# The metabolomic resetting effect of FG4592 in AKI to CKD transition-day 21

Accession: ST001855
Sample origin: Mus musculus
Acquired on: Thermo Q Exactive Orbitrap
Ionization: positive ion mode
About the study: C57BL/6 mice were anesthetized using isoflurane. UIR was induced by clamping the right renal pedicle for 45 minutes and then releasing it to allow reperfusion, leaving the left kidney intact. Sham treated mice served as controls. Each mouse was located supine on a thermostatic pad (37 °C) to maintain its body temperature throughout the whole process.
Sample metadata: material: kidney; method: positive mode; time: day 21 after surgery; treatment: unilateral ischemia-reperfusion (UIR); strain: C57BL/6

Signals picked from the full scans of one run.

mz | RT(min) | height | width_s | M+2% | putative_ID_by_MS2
165.1 | 3.61 | 1.6e7 | 9 | 1 |
86.1 | 3.63 | 1.3e7 | 9 | - |
123.0 | 3.63 | 5.4e6 | 7 | - |
182.1 | 3.65 | 5.4e7 | 4 | 1 | Tyrosine, C9H11NO3 [M+H]+
183.1 | 3.65 | 7.4e6 | 6 | - |
137.0 | 3.65 | 5.7e6 | 10 | - |
132.1 | 3.68 | 8.8e7 | 7 | - |
279.2 | 3.68 | 2.3e7 | 14 | - |
86.1 | 3.70 | 1.3e7 | 7 | - |
132.1 | 3.73 | 7.9e7 | 16 | - | C6H14NO2+
279.2 | 3.73 | 2.2e7 | 6 | - |
149.0 | 3.73 | 2.0e7 | 7 | - |
100.1 | 3.80 | 3.3e7 | 5 | - |
100.1 | 3.83 | 3.4e7 | 5 | - |
149.0 | 3.83 | 2.2e7 | 10 | 2 |
130.0 | 3.88 | 5.7e6 | 18 | - |
132.1 | 3.90 | 6.8e7 | 6 | - | C6H14NO2+
132.1 | 3.92 | 8.2e7 | 6 | - | C6H14NO2+
149.0 | 3.92 | 2.2e7 | 6 | - |
132.1 | 3.95 | 1.1e8 | 7 | - | C6H14NO2+
100.1 | 3.95 | 3.4e7 | 16 | 5 |
279.2 | 3.95 | 2.3e7 | 24 | - |
132.1 | 3.99 | 1.8e8 | 6 | - |
137.0 | 3.99 | 5.7e6 | 6 | - |
86.1 | 4.02 | 2.6e7 | 10 | 1 |
132.1 | 4.04 | 2.0e8 | 7 | - |
133.1 | 4.07 | 1.3e7 | 9 | - |
100.1 | 4.17 | 3.2e7 | 6 | - |
279.2 | 4.17 | 2.3e7 | 8 | - |
149.0 | 4.17 | 2.1e7 | 8 | 3 |
130.0 | 4.17 | 5.5e6 | 13 | 10 |
149.0 | 4.19 | 2.1e7 | 9 | 3 |
137.0 | 4.19 | 5.9e6 | 31 | - |
279.2 | 4.22 | 2.2e7 | 5 | - |
100.1 | 4.29 | 3.0e7 | 9 | - |
279.2 | 4.29 | 2.2e7 | 6 | - |
130.0 | 4.29 | 5.4e6 | 15 | - |
118.1 | 4.32 | 5.5e6 | 11 | - |
149.0 | 4.34 | 2.1e7 | 9 | - |
149.0 | 4.39 | 1.9e7 | 6 | - |
132.1 | 4.42 | 7.2e6 | 8 | - |
100.1 | 4.44 | 3.1e7 | 6 | - |
132.1 | 4.47 | 7.3e6 | 15 | - |
118.1 | 4.49 | 5.2e6 | 6 | 7 |
130.0 | 4.52 | 5.2e6 | 7 | - |
279.2 | 4.54 | 2.3e7 | 21 | - |
118.1 | 4.54 | 5.6e6 | 7 | 9 |
100.1 | 4.59 | 3.3e7 | 12 | 5 |
149.0 | 4.62 | 2.1e7 | 5 | 2 |
324.2 | 4.62 | 5.0e6 | 82 | - | C18H30NO4+
279.2 | 4.69 | 2.3e7 | 13 | - |
132.1 | 4.69 | 5.9e6 | 4 | - |
130.1 | 4.69 | 5.1e6 | 6 | - |
100.1 | 4.71 | 3.3e7 | 7 | 4 |
268.1 | 4.76 | 5.5e6 | 8 | - |
100.1 | 4.79 | 3.3e7 | 9 | 5 |
118.1 | 4.79 | 6.0e6 | 22 | - |
149.0 | 4.82 | 2.1e7 | 16 | - |
130.0 | 4.82 | 5.7e6 | 15 | - |
149.0 | 4.87 | 2.0e7 | 11 | - |
137.0 | 4.94 | 9.9e6 | 33 | - |
100.1 | 4.97 | 3.0e7 | 8 | - |
100.1 | 5.04 | 3.5e7 | 12 | 3 |
279.2 | 5.04 | 2.3e7 | 21 | - |
132.1 | 5.04 | 7.4e6 | 6 | - | C6H14NO2+
118.1 | 5.04 | 6.2e6 | 20 | - |
130.0 | 5.04 | 5.6e6 | 20 | - |
324.2 | 5.04 | 4.6e6 | 35 | - | C18H30NO4+
137.0 | 5.07 | 2.9e7 | 6 | 1 |
269.1 | 5.07 | 6.1e6 | 6 | 1 |
149.0 | 5.09 | 1.9e7 | 6 | - |
137.0 | 5.09 | 1.5e7 | 6 | 2 |
132.1 | 5.09 | 5.6e6 | 14 | 1 | C6H14NO2+
285.1 | 5.27 | 4.6e6 | 8 | - |
130.1 | 5.29 | 5.0e6 | 6 | - |
149.0 | 5.37 | 1.9e7 | 8 | - |
308.1 | 5.37 | 7.1e6 | 12 | - | C12H22NO8+
132.1 | 5.37 | 5.6e6 | 14 | - |
279.2 | 5.40 | 2.0e7 | 17 | - |
118.1 | 5.42 | 5.2e6 | 11 | - |
308.1 | 5.42 | 4.6e6 | 5 | - |
132.1 | 5.50 | 5.5e6 | 6 | - |
118.1 | 5.52 | 6.2e6 | 19 | - |
132.1 | 5.55 | 6.0e6 | 14 | - |
297.0 | 5.58 | 9.8e7 | 6 | 9 |
298.0 | 5.58 | 8.4e6 | 8 | 10 |
269.0 | 5.58 | 7.6e6 | 8 | 8 |
319.0 | 5.58 | 4.6e6 | 8 | 8 |
279.2 | 5.60 | 1.8e7 | 8 | - |
149.0 | 5.65 | 1.8e7 | 8 | - |
100.1 | 5.68 | 3.2e7 | 41 | 6 |
367.1 | 5.68 | 5.0e6 | 12 | - |
130.0 | 5.72 | 5.8e6 | 9 | - |
131.0 | 5.72 | 5.5e6 | 6 | - |
166.1 | 5.75 | 8.0e8 | 6 | - |
120.1 | 5.75 | 3.7e8 | 6 | - | C8H10N+
103.1 | 5.75 | 5.1e6 | 7 | - |
310.1 | 5.77 | 9.1e6 | 10 | - |
131.0 | 5.77 | 7.7e6 | 6 | - |
118.1 | 5.77 | 6.9e6 | 6 | 17 |
103.1 | 5.77 | 6.0e6 | 6 | - |
132.1 | 5.77 | 4.8e6 | 6 | - |
120.1 | 5.80 | 3.9e8 | 6 | - |
328.1 | 5.80 | 3.3e7 | 10 | 3 |
149.0 | 5.80 | 1.9e7 | 6 | - |
118.1 | 5.80 | 6.3e6 | 15 | 19 |
166.1 | 5.80 | 5.1e6 | 7 | - |
279.2 | 5.82 | 2.0e7 | 15 | - |
130.1 | 5.82 | 5.6e6 | 6 | - |
100.1 | 5.85 | 3.2e7 | 7 | - |
149.0 | 5.85 | 1.9e7 | 10 | - |
100.1 | 5.89 | 3.0e7 | 6 | - |
279.2 | 5.89 | 1.9e7 | 10 | - |
149.0 | 5.89 | 1.8e7 | 14 | - |
384.1 | 5.97 | 8.3e6 | 5 | - | S-N6-succinyladenosine, C14H17N5O8 [M+H]+
298.1 | 5.97 | 5.0e6 | 6 | - | C14H20NO6+
342.1 | 6.02 | 9.2e6 | 6 | 2 | C15H20NO8+
242.1 | 6.07 | 5.6e6 | 6 | - |
220.1 | 6.10 | 2.7e7 | 5 | 2 |
279.2 | 6.10 | 1.8e7 | 5 | - |
149.0 | 6.15 | 1.9e7 | 9 | - |
100.1 | 6.18 | 3.1e7 | 6 | 3 |
149.0 | 6.20 | 1.7e7 | 5 | - |
279.2 | 6.25 | 1.9e7 | 37 | - |
132.1 | 6.25 | 5.2e6 | 6 | 3 | C6H14NO2+
149.0 | 6.28 | 1.8e7 | 6 | 10 |
302.2 | 6.28 | 1.6e7 | 4 | - |
279.2 | 6.30 | 1.8e7 | 8 | - |
132.1 | 6.30 | 4.6e6 | 5 | 4 |
149.0 | 6.38 | 1.8e7 | 11 | 11 |
204.1 | 6.41 | 4.6e6 | 6 | - |
100.1 | 6.49 | 3.0e7 | 6 | 5 |
367.1 | 6.51 | 6.1e6 | 8 | 2 |
100.1 | 6.54 | 3.2e7 | 6 | 3 |
149.0 | 6.54 | 1.8e7 | 9 | - |
132.1 | 6.54 | 5.7e6 | 6 | - |
130.0 | 6.54 | 5.5e6 | 52 | - |
149.0 | 6.62 | 1.7e7 | 9 | 3 |
188.1 | 6.67 | 4.0e7 | 4 | - |
205.1 | 6.67 | 3.6e7 | 9 | 3 | C11H13N2O2+
206.0 | 6.67 | 6.0e6 | 6 | - |
189.1 | 6.69 | 3.7e7 | 4 | - |
146.1 | 6.69 | 1.5e7 | 4 | 1 |
159.1 | 6.69 | 1.1e7 | 5 | 2 | C10H11N2+
118.1 | 6.69 | 5.7e6 | 7 | 10 |
200.0 | 6.71 | 8.7e7 | 5 | 1 |
206.1 | 6.71 | 3.3e7 | 4 | - |
154.0 | 6.71 | 2.6e7 | 5 | 1 | C8H9ClN+
146.1 | 6.71 | 1.2e7 | 5 | 2 |
132.1 | 6.71 | 4.8e6 | 4 | 2 |
384.8 | 6.71 | 4.6e6 | 4 | - |
202.0 | 6.73 | 1.4e8 | 5 | - |
154.0 | 6.73 | 1.4e8 | 4 | 7 | C8H9ClN+
188.1 | 6.73 | 9.8e7 | 4 | 1 |
156.0 | 6.73 | 4.4e7 | 6 | - |
149.0 | 6.73 | 1.9e7 | 18 | 3 |
118.1 | 6.73 | 6.7e6 | 5 | 13 |
146.1 | 6.73 | 4.7e6 | 4 | - |
154.0 | 6.76 | 1.2e8 | 4 | 8 | C8H9ClN+
130.1 | 6.76 | 4.9e6 | 8 | - |
200.0 | 6.81 | 1.8e7 | 5 | - |
202.0 | 6.81 | 5.5e6 | 6 | - |
154.0 | 6.81 | 5.2e6 | 5 | - |
279.2 | 6.91 | 1.7e7 | 6 | - |
149.0 | 6.91 | 1.7e7 | 9 | - |
100.1 | 6.94 | 3.0e7 | 6 | - |
132.1 | 6.97 | 5.2e6 | 21 | - | C6H14NO2+
132.1 | 7.04 | 5.0e6 | 11 | - | C6H14NO2+
130.0 | 7.12 | 5.3e6 | 23 | - |
100.1 | 7.20 | 3.1e7 | 20 | - |
132.1 | 7.28 | 4.6e6 | 8 | - |
246.2 | 7.30 | 5.6e6 | 6 | - |
100.1 | 7.33 | 3.0e7 | 9 | - |
316.2 | 7.35 | 3.0e7 | 4 | 1 | C16H30NO5+
149.0 | 7.35 | 1.8e7 | 9 | 2 |
130.2 | 7.35 | 7.9e6 | 4 | - |
100.1 | 7.38 | 3.1e7 | 4 | - |
149.0 | 7.43 | 1.8e7 | 4 | 2 |
246.2 | 7.43 | 4.9e6 | 4 | - |
145.9 | 7.45 | 3.1e7 | 6 | 4 |
147.9 | 7.45 | 3.0e7 | 6 | 26 |
279.2 | 7.45 | 1.9e7 | 47 | - |
149.0 | 7.45 | 1.8e7 | 9 | 3 |
130.0 | 7.45 | 5.4e6 | 20 | - |
149.0 | 7.48 | 1.8e7 | 7 | 3 |
149.9 | 7.48 | 1.6e7 | 4 | 10 |
188.9 | 7.48 | 9.9e6 | 6 | 10 |
190.9 | 7.48 | 9.9e6 | 6 | 29 |
206.9 | 7.48 | 7.0e6 | 6 | - |
208.9 | 7.48 | 6.3e6 | 6 | - |
149.0 | 7.53 | 1.8e7 | 11 | 3 |
300.2 | 7.53 | 7.8e6 | 6 | - |
145.9 | 7.53 | 5.0e6 | 5 | 3 |
147.9 | 7.53 | 4.8e6 | 5 | - |
100.1 | 7.55 | 3.2e7 | 12 | - |
100.1 | 7.66 | 3.1e7 | 8 | - |
130.1 | 7.66 | 5.1e6 | 6 | - |
149.0 | 7.71 | 1.8e7 | 11 | - |
149.0 | 7.76 | 1.7e7 | 6 | - |
100.1 | 7.83 | 3.3e7 | 6 | - |
